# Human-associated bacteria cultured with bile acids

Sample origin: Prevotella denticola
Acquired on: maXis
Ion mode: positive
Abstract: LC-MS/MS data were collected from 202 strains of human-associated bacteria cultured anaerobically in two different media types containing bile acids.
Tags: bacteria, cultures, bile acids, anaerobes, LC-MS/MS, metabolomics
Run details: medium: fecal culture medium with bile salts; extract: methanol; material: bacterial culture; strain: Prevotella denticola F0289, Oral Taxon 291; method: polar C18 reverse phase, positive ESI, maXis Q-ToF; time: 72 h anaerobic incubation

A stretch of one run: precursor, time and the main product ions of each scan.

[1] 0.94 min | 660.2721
> MZ 97.027, ab 7
> MZ 115.039, ab 6
> MZ 200.130, ab 22
> MZ 210.114, ab 10
> MZ 218.140, ab 11
> MZ 228.121, ab 7
> MZ 229.068, ab 6
> MZ 246.135, ab 100
> MZ 247.139, ab 10
> MZ 378.179, ab 16

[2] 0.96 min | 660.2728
> MZ 97.030, ab 11
> MZ 115.038, ab 14
> MZ 133.049, ab 8
> MZ 200.129, ab 14
> MZ 210.116, ab 8
> MZ 218.136, ab 9
> MZ 228.123, ab 7
> MZ 246.133, ab 100
> MZ 247.139, ab 12
> MZ 378.176, ab 14

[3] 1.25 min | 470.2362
> MZ 127.090, ab 61
> MZ 147.077, ab 64
> MZ 155.079, ab 48
> MZ 226.120, ab 100
> MZ 315.173, ab 69
> MZ 358.173, ab 58
> MZ 362.187, ab 62
> MZ 397.197, ab 61
> MZ 427.239, ab 56
> MZ 455.235, ab 74

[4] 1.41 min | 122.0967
> MZ 77.039, ab 52
> MZ 79.054, ab 51
> MZ 81.033, ab 6
> MZ 92.903, ab 6
> MZ 95.049, ab 23
> MZ 103.055, ab 28
> MZ 104.058, ab 6
> MZ 105.047, ab 11
> MZ 105.070, ab 100
> MZ 106.074, ab 18

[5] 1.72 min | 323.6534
> MZ 84.082, ab 11
> MZ 86.096, ab 8
> MZ 116.069, ab 23
> MZ 129.104, ab 10
> MZ 180.103, ab 8
> MZ 183.148, ab 15
> MZ 195.113, ab 9
> MZ 211.145, ab 13
> MZ 213.125, ab 100
> MZ 214.127, ab 9

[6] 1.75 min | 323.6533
> MZ 84.043, ab 6
> MZ 86.098, ab 6
> MZ 116.069, ab 21
> MZ 160.100, ab 6
> MZ 183.150, ab 10
> MZ 211.145, ab 15
> MZ 213.125, ab 100
> MZ 268.141, ab 9
> MZ 269.140, ab 6
> MZ 311.183, ab 6

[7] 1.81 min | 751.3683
> MZ 130.084, ab 13
> MZ 244.165, ab 14
> MZ 314.119, ab 14
> MZ 343.166, ab 15
> MZ 418.163, ab 13
> MZ 470.293, ab 15
> MZ 526.297, ab 13
> MZ 643.530, ab 18
> MZ 728.261, ab 15
> MZ 751.372, ab 100

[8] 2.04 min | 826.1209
> MZ 146.060, ab 3
> MZ 188.071, ab 29
> MZ 189.075, ab 3
> MZ 205.098, ab 15
> MZ 206.101, ab 4
> MZ 622.031, ab 100
> MZ 623.030, ab 11

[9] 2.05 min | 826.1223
> MZ 146.061, ab 3
> MZ 188.072, ab 34
> MZ 189.074, ab 11
> MZ 205.098, ab 15
> MZ 622.028, ab 100
> MZ 623.032, ab 13

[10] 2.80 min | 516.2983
> MZ 102.055, ab 23
> MZ 110.072, ab 71
> MZ 116.072, ab 100
> MZ 136.075, ab 51
> MZ 169.135, ab 22
> MZ 223.156, ab 25
> MZ 229.123, ab 24
> MZ 338.144, ab 22
> MZ 343.161, ab 23
> MZ 365.190, ab 21

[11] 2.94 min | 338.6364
> MZ 120.081, ab 100
> MZ 146.032, ab 9
> MZ 168.004, ab 9
> MZ 257.090, ab 15
> MZ 265.109, ab 10
> MZ 293.098, ab 11
> MZ 295.054, ab 10
> MZ 316.075, ab 9
> MZ 321.124, ab 9
> MZ 327.075, ab 10

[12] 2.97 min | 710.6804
> MZ 159.095, ab 13
> MZ 183.149, ab 20
> MZ 184.107, ab 17
> MZ 188.071, ab 100
> MZ 201.126, ab 25
> MZ 205.098, ab 27
> MZ 211.145, ab 36
> MZ 212.104, ab 49
> MZ 309.154, ab 14
> MZ 415.237, ab 53

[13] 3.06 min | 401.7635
> MZ 110.070, ab 40
> MZ 166.064, ab 36
> MZ 223.163, ab 19
> MZ 229.155, ab 100
> MZ 234.126, ab 32
> MZ 251.150, ab 81
> MZ 261.133, ab 28
> MZ 279.150, ab 21
> MZ 364.238, ab 72
> MZ 376.198, ab 49

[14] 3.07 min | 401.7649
> MZ 86.096, ab 16
> MZ 110.072, ab 33
> MZ 138.067, ab 21
> MZ 166.063, ab 18
> MZ 229.156, ab 58
> MZ 234.124, ab 35
> MZ 251.151, ab 100
> MZ 252.155, ab 17
> MZ 364.236, ab 55
> MZ 376.201, ab 40

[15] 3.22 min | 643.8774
> MZ 86.098, ab 31
> MZ 147.078, ab 100
> MZ 260.165, ab 42
> MZ 409.731, ab 27
> MZ 491.805, ab 19
> MZ 495.236, ab 20
> MZ 579.315, ab 20
> MZ 607.322, ab 45
> MZ 608.324, ab 18
> MZ 640.617, ab 19

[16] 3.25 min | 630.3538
> MZ 150.059, ab 35
> MZ 187.108, ab 34
> MZ 227.103, ab 20
> MZ 229.154, ab 100
> MZ 230.161, ab 31
> MZ 231.157, ab 14
> MZ 340.690, ab 12
> MZ 455.268, ab 11
> MZ 472.292, ab 15
> MZ 583.326, ab 17

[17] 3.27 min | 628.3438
> MZ 150.060, ab 12
> MZ 171.150, ab 6
> MZ 187.109, ab 29
> MZ 199.110, ab 8
> MZ 227.105, ab 9
> MZ 229.155, ab 100
> MZ 230.162, ab 15
> MZ 571.272, ab 9
> MZ 583.328, ab 9
> MZ 607.322, ab 8

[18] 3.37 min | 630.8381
> MZ 187.108, ab 73
> MZ 229.153, ab 100
> MZ 230.158, ab 17
> MZ 251.145, ab 13
> MZ 365.194, ab 9
> MZ 461.290, ab 11
> MZ 479.279, ab 10
> MZ 573.272, ab 15
> MZ 590.298, ab 11
> MZ 608.295, ab 10

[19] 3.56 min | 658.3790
> MZ 195.112, ab 15
> MZ 197.132, ab 14
> MZ 211.142, ab 11
> MZ 245.115, ab 100
> MZ 246.114, ab 14
> MZ 343.184, ab 12
> MZ 367.710, ab 10
> MZ 427.282, ab 12
> MZ 537.298, ab 13
> MZ 583.329, ab 31

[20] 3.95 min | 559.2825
> MZ 115.073, ab 53
> MZ 196.954, ab 59
> MZ 300.164, ab 54
> MZ 358.777, ab 61
> MZ 384.176, ab 69
> MZ 421.196, ab 56
> MZ 429.209, ab 100
> MZ 464.207, ab 56
> MZ 509.135, ab 66
> MZ 557.423, ab 65

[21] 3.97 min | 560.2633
> MZ 110.072, ab 2
> MZ 195.114, ab 2
> MZ 293.178, ab 2
> MZ 407.198, ab 3
> MZ 418.139, ab 2
> MZ 440.243, ab 2
> MZ 506.231, ab 3
> MZ 548.282, ab 2
> MZ 558.248, ab 3
> MZ 560.260, ab 100

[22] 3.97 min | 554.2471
> MZ 224.939, ab 2
> MZ 500.214, ab 2
> MZ 511.464, ab 2
> MZ 518.218, ab 3
> MZ 519.230, ab 2
> MZ 520.265, ab 2
> MZ 536.235, ab 19
> MZ 537.236, ab 7
> MZ 538.225, ab 4
> MZ 554.248, ab 100

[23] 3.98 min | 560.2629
> MZ 120.083, ab 2
> MZ 328.667, ab 1
> MZ 337.253, ab 3
> MZ 459.029, ab 2
> MZ 502.746, ab 2
> MZ 503.234, ab 2
> MZ 554.255, ab 2
> MZ 555.258, ab 1
> MZ 556.245, ab 1
> MZ 560.264, ab 100

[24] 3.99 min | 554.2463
> MZ 140.070, ab 2
> MZ 447.249, ab 2
> MZ 455.004, ab 2
> MZ 500.219, ab 2
> MZ 518.222, ab 2
> MZ 518.260, ab 2
> MZ 536.239, ab 16
> MZ 537.238, ab 6
> MZ 538.238, ab 2
> MZ 554.247, ab 100

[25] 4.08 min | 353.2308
> MZ 90.977, ab 9
> MZ 110.076, ab 10
> MZ 113.108, ab 12
> MZ 205.905, ab 10
> MZ 209.133, ab 9
> MZ 217.942, ab 12
> MZ 218.879, ab 11
> MZ 219.997, ab 12
> MZ 351.153, ab 9
> MZ 353.230, ab 100

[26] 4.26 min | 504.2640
> MZ 186.910, ab 5
> MZ 272.085, ab 4
> MZ 328.856, ab 5
> MZ 423.116, ab 5
> MZ 424.951, ab 5
> MZ 461.288, ab 5
> MZ 468.245, ab 7
> MZ 469.272, ab 5
> MZ 486.266, ab 7
> MZ 504.262, ab 100

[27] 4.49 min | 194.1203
> MZ 84.958, ab 9
> MZ 98.061, ab 6
> MZ 102.969, ab 7
> MZ 107.051, ab 30
> MZ 108.050, ab 6
> MZ 118.924, ab 10
> MZ 135.043, ab 100
> MZ 136.048, ab 12
> MZ 186.075, ab 6
> MZ 194.117, ab 5

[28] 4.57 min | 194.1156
> MZ 84.958, ab 14
> MZ 105.043, ab 9
> MZ 107.050, ab 48
> MZ 118.918, ab 7
> MZ 135.045, ab 100
> MZ 136.045, ab 21
> MZ 149.107, ab 7
> MZ 175.089, ab 9
> MZ 179.016, ab 9
> MZ 194.119, ab 20

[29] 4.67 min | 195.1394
> MZ 91.056, ab 7
> MZ 98.976, ab 7
> MZ 107.051, ab 62
> MZ 108.052, ab 8
> MZ 115.958, ab 10
> MZ 118.920, ab 8
> MZ 131.946, ab 7
> MZ 132.925, ab 13
> MZ 135.045, ab 100
> MZ 136.048, ab 12

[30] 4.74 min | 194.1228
> MZ 103.957, ab 7
> MZ 107.048, ab 17
> MZ 108.056, ab 7
> MZ 112.110, ab 5
> MZ 116.933, ab 5
> MZ 135.044, ab 100
> MZ 138.067, ab 8
> MZ 148.114, ab 6
> MZ 168.944, ab 6
> MZ 173.059, ab 7

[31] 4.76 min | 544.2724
> MZ 80.948, ab 11
> MZ 180.995, ab 12
> MZ 195.078, ab 11
> MZ 196.965, ab 12
> MZ 336.930, ab 10
> MZ 340.927, ab 14
> MZ 371.194, ab 11
> MZ 412.788, ab 11
> MZ 445.205, ab 11
> MZ 544.272, ab 100

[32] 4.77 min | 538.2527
> MZ 194.940, ab 7
> MZ 200.938, ab 7
> MZ 262.957, ab 6
> MZ 296.837, ab 6
> MZ 348.809, ab 7
> MZ 390.970, ab 6
> MZ 397.016, ab 7
> MZ 520.239, ab 32
> MZ 521.237, ab 18
> MZ 538.253, ab 100

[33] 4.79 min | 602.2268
> MZ 84.079, ab 10
> MZ 86.099, ab 11
> MZ 90.975, ab 11
> MZ 374.868, ab 14
> MZ 439.050, ab 9
> MZ 465.369, ab 11
> MZ 472.831, ab 9
> MZ 544.275, ab 100
> MZ 558.256, ab 21
> MZ 599.203, ab 9

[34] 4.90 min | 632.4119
> MZ 355.263, ab 100
> MZ 356.267, ab 24
> MZ 373.273, ab 20
> MZ 374.280, ab 5
> MZ 431.276, ab 30
> MZ 432.277, ab 9
> MZ 447.241, ab 12
> MZ 465.253, ab 23
> MZ 466.256, ab 7
> MZ 483.265, ab 9

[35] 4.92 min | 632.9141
> MZ 355.262, ab 100
> MZ 356.267, ab 44
> MZ 373.273, ab 27
> MZ 410.260, ab 9
> MZ 431.278, ab 60
> MZ 432.287, ab 14
> MZ 447.250, ab 19
> MZ 448.246, ab 9
> MZ 465.254, ab 55
> MZ 466.255, ab 17

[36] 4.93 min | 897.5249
> MZ 431.278, ab 7
> MZ 432.271, ab 8
> MZ 453.258, ab 18
> MZ 489.236, ab 100
> MZ 490.238, ab 29
> MZ 491.234, ab 32
> MZ 492.234, ab 16
> MZ 861.533, ab 6
> MZ 862.549, ab 5
> MZ 897.516, ab 5

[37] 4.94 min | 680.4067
> MZ 337.249, ab 12
> MZ 355.265, ab 100
> MZ 356.257, ab 20
> MZ 373.272, ab 55
> MZ 425.138, ab 12
> MZ 465.253, ab 22
> MZ 483.253, ab 16
> MZ 485.269, ab 16
> MZ 605.394, ab 11
> MZ 632.414, ab 16

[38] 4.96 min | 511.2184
> MZ 199.151, ab 13
> MZ 356.263, ab 20
> MZ 399.235, ab 17
> MZ 411.220, ab 17
> MZ 423.188, ab 14
> MZ 453.059, ab 15
> MZ 453.259, ab 100
> MZ 456.737, ab 25
> MZ 465.254, ab 17
> MZ 471.279, ab 29

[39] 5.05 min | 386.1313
> MZ 108.044, ab 17
> MZ 147.095, ab 10
> MZ 156.013, ab 24
> MZ 203.910, ab 10
> MZ 215.096, ab 13
> MZ 224.862, ab 11
> MZ 229.108, ab 100
> MZ 230.111, ab 41
> MZ 231.125, ab 76
> MZ 386.131, ab 31

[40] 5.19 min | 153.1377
> MZ 77.976, ab 14
> MZ 82.064, ab 16
> MZ 84.957, ab 5
> MZ 104.006, ab 9
> MZ 111.093, ab 10
> MZ 125.107, ab 10
> MZ 153.141, ab 100

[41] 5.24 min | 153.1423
> MZ 83.934, ab 17
> MZ 85.944, ab 8
> MZ 92.951, ab 6
> MZ 98.086, ab 9
> MZ 99.046, ab 12
> MZ 111.014, ab 12
> MZ 112.992, ab 8
> MZ 125.037, ab 6
> MZ 150.057, ab 11
> MZ 153.139, ab 100

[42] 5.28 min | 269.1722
> MZ 84.958, ab 14
> MZ 85.099, ab 14
> MZ 111.078, ab 14
> MZ 151.032, ab 15
> MZ 184.204, ab 17
> MZ 186.224, ab 100
> MZ 187.024, ab 14
> MZ 203.088, ab 14
> MZ 228.080, ab 13
> MZ 259.110, ab 13

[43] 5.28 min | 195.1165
> MZ 91.053, ab 8
> MZ 107.049, ab 48
> MZ 107.870, ab 10
> MZ 111.056, ab 9
> MZ 124.092, ab 4
> MZ 135.044, ab 100
> MZ 142.969, ab 6
> MZ 150.898, ab 9
> MZ 152.903, ab 10

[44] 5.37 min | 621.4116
> MZ 125.990, ab 17
> MZ 351.957, ab 16
> MZ 393.969, ab 26
> MZ 413.973, ab 21
> MZ 415.969, ab 15
> MZ 455.987, ab 26
> MZ 475.998, ab 33
> MZ 477.989, ab 40
> MZ 540.006, ab 100
> MZ 558.013, ab 29

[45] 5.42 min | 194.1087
> MZ 107.049, ab 33
> MZ 108.054, ab 6
> MZ 121.027, ab 5
> MZ 133.075, ab 5
> MZ 134.917, ab 7
> MZ 135.046, ab 100
> MZ 136.042, ab 10
> MZ 163.080, ab 5
> MZ 179.083, ab 5

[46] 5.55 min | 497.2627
> MZ 83.062, ab 41
> MZ 98.976, ab 8
> MZ 161.012, ab 9
> MZ 164.919, ab 8
> MZ 184.962, ab 9
> MZ 230.904, ab 8
> MZ 365.161, ab 8
> MZ 431.319, ab 8
> MZ 437.194, ab 100
> MZ 438.198, ab 22

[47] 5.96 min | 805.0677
> MZ 415.283, ab 100
> MZ 416.287, ab 22
> MZ 433.294, ab 17
> MZ 434.297, ab 4

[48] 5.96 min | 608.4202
> MZ 195.141, ab 5
> MZ 339.269, ab 6
> MZ 357.280, ab 100
> MZ 358.285, ab 22
> MZ 412.279, ab 5
> MZ 431.246, ab 12
> MZ 432.249, ab 8
> MZ 449.255, ab 24
> MZ 450.263, ab 6
> MZ 467.268, ab 17

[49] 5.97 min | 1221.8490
> MZ 437.264, ab 48
> MZ 438.270, ab 12
> MZ 823.545, ab 5
> MZ 824.548, ab 11
> MZ 825.543, ab 15
> MZ 826.544, ab 3
> MZ 829.557, ab 100
> MZ 830.560, ab 46
> MZ 831.562, ab 12
> MZ 832.568, ab 3

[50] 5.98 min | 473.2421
> MZ 80.947, ab 100
> MZ 395.229, ab 21
> MZ 413.235, ab 37
> MZ 415.283, ab 65
> MZ 416.282, ab 32
> MZ 431.250, ab 21
> MZ 433.293, ab 21
> MZ 437.269, ab 97
> MZ 438.272, ab 21
> MZ 449.261, ab 37

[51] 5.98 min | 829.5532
> MZ 184.073, ab 18
> MZ 435.246, ab 8
> MZ 437.197, ab 11
> MZ 437.264, ab 100
> MZ 438.199, ab 6
> MZ 438.269, ab 31
> MZ 439.266, ab 8
> MZ 456.279, ab 4
> MZ 627.937, ab 4
> MZ 829.544, ab 8

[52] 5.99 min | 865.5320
> MZ 80.948, ab 17
> MZ 437.269, ab 25
> MZ 438.273, ab 5
> MZ 439.271, ab 5
> MZ 473.240, ab 100
> MZ 474.243, ab 33
> MZ 475.234, ab 20
> MZ 476.250, ab 7
> MZ 701.180, ab 3
> MZ 808.612, ab 4

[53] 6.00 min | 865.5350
> MZ 80.949, ab 15
> MZ 363.175, ab 7
> MZ 415.274, ab 5
> MZ 437.267, ab 21
> MZ 438.271, ab 8
> MZ 473.239, ab 100
> MZ 474.242, ab 16
> MZ 475.239, ab 23
> MZ 476.246, ab 5
> MZ 823.531, ab 5

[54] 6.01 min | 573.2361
> MZ 84.083, ab 12
> MZ 128.955, ab 18
> MZ 242.860, ab 9
> MZ 325.164, ab 10
> MZ 413.249, ab 9
> MZ 431.233, ab 10
> MZ 437.263, ab 100
> MZ 438.262, ab 19
> MZ 496.165, ab 10
> MZ 505.247, ab 13

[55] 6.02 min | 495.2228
> MZ 176.158, ab 9
> MZ 292.924, ab 11
> MZ 413.085, ab 12
> MZ 419.206, ab 11
> MZ 435.240, ab 11
> MZ 437.269, ab 100
> MZ 438.278, ab 19
> MZ 440.278, ab 13
> MZ 493.233, ab 10
> MZ 495.226, ab 36

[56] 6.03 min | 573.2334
> MZ 181.084, ab 12
> MZ 185.098, ab 14
> MZ 316.910, ab 13
> MZ 322.918, ab 14
> MZ 354.123, ab 12
> MZ 437.266, ab 100
> MZ 438.265, ab 43
> MZ 448.995, ab 12
> MZ 505.253, ab 24
> MZ 570.791, ab 12

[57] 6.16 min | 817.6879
> MZ 86.095, ab 14
> MZ 128.953, ab 5
> MZ 158.965, ab 9
> MZ 184.074, ab 100
> MZ 185.078, ab 5
> MZ 226.949, ab 11
> MZ 230.928, ab 5
> MZ 334.881, ab 5
> MZ 415.221, ab 5
> MZ 620.602, ab 5

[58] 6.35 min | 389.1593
> MZ 211.024, ab 71
> MZ 229.036, ab 60
> MZ 230.038, ab 18
> MZ 247.045, ab 100
> MZ 248.050, ab 21
> MZ 287.055, ab 65
> MZ 305.069, ab 51
> MZ 306.070, ab 23
> MZ 323.077, ab 52
> MZ 324.080, ab 23

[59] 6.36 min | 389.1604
> MZ 211.025, ab 59
> MZ 229.039, ab 55
> MZ 230.035, ab 21
> MZ 247.046, ab 100
> MZ 287.056, ab 58
> MZ 288.055, ab 23
> MZ 305.065, ab 47
> MZ 306.070, ab 26
> MZ 323.078, ab 65
> MZ 324.085, ab 33

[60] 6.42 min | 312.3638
> MZ 90.975, ab 3
> MZ 125.100, ab 4
> MZ 202.132, ab 3
> MZ 209.116, ab 2
> MZ 246.115, ab 5
> MZ 312.363, ab 100

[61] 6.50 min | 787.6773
> MZ 86.094, ab 6
> MZ 158.963, ab 8
> MZ 174.953, ab 9
> MZ 184.076, ab 100
> MZ 185.075, ab 9
> MZ 200.954, ab 14
> MZ 226.951, ab 24
> MZ 310.930, ab 7
> MZ 336.929, ab 7
> MZ 446.895, ab 7

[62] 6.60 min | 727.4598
> MZ 184.074, ab 100
> MZ 200.949, ab 5
> MZ 252.874, ab 5
> MZ 264.268, ab 5
> MZ 284.000, ab 4
> MZ 320.866, ab 6
> MZ 542.481, ab 8
> MZ 543.496, ab 4
> MZ 725.563, ab 5
> MZ 727.458, ab 35

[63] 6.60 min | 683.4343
> MZ 135.118, ab 11
> MZ 142.130, ab 10
> MZ 158.962, ab 10
> MZ 200.950, ab 10
> MZ 216.924, ab 19
> MZ 226.957, ab 12
> MZ 264.266, ab 24
> MZ 294.854, ab 12
> MZ 307.081, ab 12
> MZ 683.435, ab 100

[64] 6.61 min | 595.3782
> MZ 80.949, ab 8
> MZ 81.070, ab 7
> MZ 118.973, ab 6
> MZ 184.888, ab 30
> MZ 200.951, ab 12
> MZ 226.952, ab 9
> MZ 252.880, ab 12
> MZ 456.882, ab 6
> MZ 592.373, ab 7
> MZ 595.378, ab 100

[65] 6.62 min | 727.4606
> MZ 86.096, ab 8
> MZ 124.999, ab 5
> MZ 184.074, ab 100
> MZ 252.879, ab 9
> MZ 320.862, ab 14
> MZ 388.846, ab 9
> MZ 446.712, ab 5
> MZ 542.502, ab 6
> MZ 714.757, ab 5
> MZ 727.457, ab 39

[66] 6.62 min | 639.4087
> MZ 113.072, ab 9
> MZ 214.143, ab 6
> MZ 252.275, ab 7
> MZ 252.877, ab 7
> MZ 264.926, ab 6
> MZ 284.286, ab 6
> MZ 344.790, ab 8
> MZ 497.393, ab 6
> MZ 632.388, ab 6
> MZ 639.405, ab 100

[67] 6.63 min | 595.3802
> MZ 200.954, ab 9
> MZ 225.158, ab 7
> MZ 278.284, ab 6
> MZ 340.357, ab 5
> MZ 343.140, ab 6
> MZ 459.014, ab 6
> MZ 482.835, ab 7
> MZ 509.268, ab 6
> MZ 593.312, ab 5
> MZ 595.380, ab 100

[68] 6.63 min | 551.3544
> MZ 82.067, ab 5
> MZ 252.268, ab 4
> MZ 264.268, ab 17
> MZ 265.271, ab 9
> MZ 291.184, ab 4
> MZ 345.240, ab 9
> MZ 346.791, ab 5
> MZ 547.840, ab 5
> MZ 549.388, ab 5
> MZ 551.355, ab 100

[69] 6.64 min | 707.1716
> MZ 86.097, ab 14
> MZ 140.063, ab 5
> MZ 184.075, ab 100
> MZ 200.953, ab 11
> MZ 226.950, ab 12
> MZ 306.246, ab 6
> MZ 336.919, ab 7
> MZ 524.825, ab 6
> MZ 636.971, ab 6
> MZ 707.175, ab 31

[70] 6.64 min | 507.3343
> MZ 117.073, ab 15
> MZ 128.956, ab 12
> MZ 143.013, ab 11
> MZ 168.002, ab 14
> MZ 184.883, ab 10
> MZ 186.889, ab 10
> MZ 243.845, ab 12
> MZ 343.223, ab 11
> MZ 445.775, ab 10
> MZ 507.328, ab 100

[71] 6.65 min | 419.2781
> MZ 80.948, ab 11
> MZ 125.098, ab 10
> MZ 128.958, ab 9
> MZ 144.986, ab 10
> MZ 149.020, ab 9
> MZ 173.021, ab 8
> MZ 207.139, ab 10
> MZ 223.096, ab 12
> MZ 417.411, ab 13
> MZ 419.277, ab 100

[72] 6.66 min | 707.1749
> MZ 158.968, ab 14
> MZ 184.073, ab 100
> MZ 185.069, ab 7
> MZ 193.121, ab 7
> MZ 226.959, ab 11
> MZ 230.963, ab 9
> MZ 365.268, ab 7
> MZ 377.243, ab 7
> MZ 668.992, ab 8
> MZ 707.165, ab 44

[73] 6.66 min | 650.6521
> MZ 83.060, ab 6
> MZ 200.953, ab 6
> MZ 232.045, ab 5
> MZ 264.269, ab 100
> MZ 265.269, ab 24
> MZ 282.277, ab 24
> MZ 310.931, ab 7
> MZ 319.223, ab 6
> MZ 326.275, ab 5
> MZ 647.631, ab 6

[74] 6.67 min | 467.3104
> MZ 128.950, ab 15
> MZ 160.979, ab 9
> MZ 174.971, ab 10
> MZ 194.978, ab 10
> MZ 206.115, ab 9
> MZ 317.274, ab 12
> MZ 385.303, ab 10
> MZ 409.399, ab 13
> MZ 464.390, ab 9
> MZ 467.308, ab 100

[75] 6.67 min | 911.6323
> MZ 90.979, ab 12
> MZ 158.965, ab 9
> MZ 226.952, ab 29
> MZ 364.906, ab 10
> MZ 377.244, ab 18
> MZ 448.804, ab 9
> MZ 672.632, ab 9
> MZ 710.507, ab 9
> MZ 780.585, ab 17
> MZ 911.625, ab 100

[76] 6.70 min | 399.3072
> MZ 90.979, ab 6
> MZ 119.076, ab 10
> MZ 120.985, ab 6
> MZ 128.963, ab 6
> MZ 153.087, ab 7
> MZ 184.074, ab 12
> MZ 249.260, ab 7
> MZ 261.108, ab 7
> MZ 335.291, ab 9
> MZ 399.310, ab 100

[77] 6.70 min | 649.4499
> MZ 82.065, ab 5
> MZ 83.085, ab 6
> MZ 252.270, ab 20
> MZ 264.269, ab 100
> MZ 265.274, ab 15
> MZ 282.278, ab 10
> MZ 283.280, ab 5
> MZ 368.394, ab 8
> MZ 633.723, ab 5
> MZ 649.450, ab 83

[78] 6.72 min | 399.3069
> MZ 128.948, ab 8
> MZ 184.074, ab 11
> MZ 184.895, ab 11
> MZ 196.946, ab 5
> MZ 264.266, ab 10
> MZ 292.302, ab 5
> MZ 343.217, ab 7
> MZ 372.230, ab 7
> MZ 385.264, ab 6
> MZ 399.307, ab 100

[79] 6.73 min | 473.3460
> MZ 118.973, ab 3
> MZ 132.968, ab 3
> MZ 137.133, ab 2
> MZ 184.895, ab 3
> MZ 200.952, ab 11
> MZ 322.981, ab 2
> MZ 416.217, ab 3
> MZ 471.270, ab 3
> MZ 471.330, ab 2
> MZ 473.344, ab 100

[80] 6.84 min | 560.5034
> MZ 90.976, ab 10
> MZ 158.968, ab 8
> MZ 167.008, ab 6
> MZ 174.952, ab 9
> MZ 213.165, ab 6
> MZ 315.214, ab 6
> MZ 332.187, ab 7
> MZ 503.309, ab 7
> MZ 511.333, ab 7
> MZ 560.498, ab 100

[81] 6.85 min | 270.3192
> MZ 85.100, ab 10
> MZ 102.127, ab 5
> MZ 115.135, ab 7
> MZ 135.039, ab 4
> MZ 158.187, ab 5
> MZ 186.102, ab 3
> MZ 186.221, ab 22
> MZ 187.227, ab 6
> MZ 254.243, ab 5
> MZ 270.316, ab 100

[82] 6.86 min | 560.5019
> MZ 90.978, ab 9
> MZ 142.935, ab 4
> MZ 184.071, ab 4
> MZ 226.949, ab 4
> MZ 298.358, ab 5
> MZ 423.246, ab 4
> MZ 497.751, ab 6
> MZ 558.400, ab 4
> MZ 558.560, ab 5
> MZ 560.503, ab 100

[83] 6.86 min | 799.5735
> MZ 184.074, ab 100
> MZ 185.070, ab 7
> MZ 226.954, ab 20
> MZ 320.864, ab 7
> MZ 355.266, ab 38
> MZ 356.265, ab 16
> MZ 357.270, ab 8
> MZ 456.838, ab 7
> MZ 614.543, ab 11
> MZ 797.613, ab 10

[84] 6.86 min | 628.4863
> MZ 90.978, ab 29
> MZ 226.949, ab 24
> MZ 264.271, ab 42
> MZ 291.913, ab 13
> MZ 494.536, ab 14
> MZ 560.503, ab 100
> MZ 561.503, ab 63
> MZ 562.521, ab 14
> MZ 563.522, ab 11
> MZ 604.898, ab 12

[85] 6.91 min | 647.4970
> MZ 158.962, ab 4
> MZ 247.241, ab 6
> MZ 252.271, ab 8
> MZ 264.269, ab 100
> MZ 265.284, ab 5
> MZ 282.280, ab 10
> MZ 311.295, ab 5
> MZ 368.387, ab 5
> MZ 628.657, ab 4
> MZ 647.502, ab 14

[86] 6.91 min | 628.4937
> MZ 90.977, ab 14
> MZ 158.961, ab 19
> MZ 200.953, ab 28
> MZ 226.951, ab 19
> MZ 264.267, ab 21
> MZ 311.291, ab 21
> MZ 342.248, ab 15
> MZ 355.157, ab 14
> MZ 560.496, ab 100
> MZ 561.503, ab 44

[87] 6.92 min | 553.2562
> MZ 158.966, ab 7
> MZ 211.208, ab 2
> MZ 226.947, ab 4
> MZ 419.176, ab 7
> MZ 420.185, ab 3
> MZ 450.999, ab 3
> MZ 550.577, ab 2
> MZ 550.628, ab 13
> MZ 551.632, ab 6
> MZ 553.258, ab 100

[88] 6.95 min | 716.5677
> MZ 174.957, ab 9
> MZ 184.073, ab 67
> MZ 252.268, ab 18
> MZ 264.268, ab 100
> MZ 265.270, ab 17
> MZ 310.932, ab 13
> MZ 378.913, ab 10
> MZ 506.500, ab 15
> MZ 518.494, ab 10
> MZ 519.496, ab 8

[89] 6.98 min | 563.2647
> MZ 81.072, ab 4
> MZ 90.978, ab 16
> MZ 158.964, ab 37
> MZ 176.980, ab 4
> MZ 226.951, ab 34
> MZ 362.926, ab 4
> MZ 560.517, ab 16
> MZ 561.357, ab 5
> MZ 561.513, ab 6
> MZ 563.266, ab 100

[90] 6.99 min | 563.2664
> MZ 87.059, ab 3
> MZ 90.976, ab 17
> MZ 158.965, ab 29
> MZ 226.953, ab 52
> MZ 424.773, ab 4
> MZ 505.255, ab 6
> MZ 560.518, ab 5
> MZ 561.422, ab 7
> MZ 561.521, ab 5
> MZ 563.264, ab 100

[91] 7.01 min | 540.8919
> MZ 90.976, ab 16
> MZ 200.952, ab 100
> MZ 226.958, ab 10
> MZ 256.264, ab 23
> MZ 264.270, ab 23
> MZ 282.283, ab 16
> MZ 284.294, ab 13
> MZ 311.293, ab 23
> MZ 312.307, ab 11
> MZ 336.923, ab 15

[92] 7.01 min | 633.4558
> MZ 90.978, ab 16
> MZ 158.966, ab 31
> MZ 226.953, ab 100
> MZ 264.273, ab 20
> MZ 265.277, ab 6
> MZ 294.869, ab 12
> MZ 362.934, ab 6
> MZ 430.917, ab 5
> MZ 556.010, ab 5
> MZ 633.453, ab 64

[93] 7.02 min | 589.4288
> MZ 90.976, ab 10
> MZ 158.963, ab 7
> MZ 174.955, ab 4
> MZ 200.953, ab 7
> MZ 226.954, ab 8
> MZ 252.884, ab 17
> MZ 302.917, ab 4
> MZ 320.861, ab 7
> MZ 454.993, ab 5
> MZ 589.429, ab 100

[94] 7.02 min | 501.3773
> MZ 90.977, ab 34
> MZ 120.004, ab 2
> MZ 158.965, ab 43
> MZ 159.965, ab 2
> MZ 184.890, ab 8
> MZ 226.953, ab 29
> MZ 252.878, ab 9
> MZ 299.122, ab 3
> MZ 499.372, ab 4
> MZ 501.376, ab 100
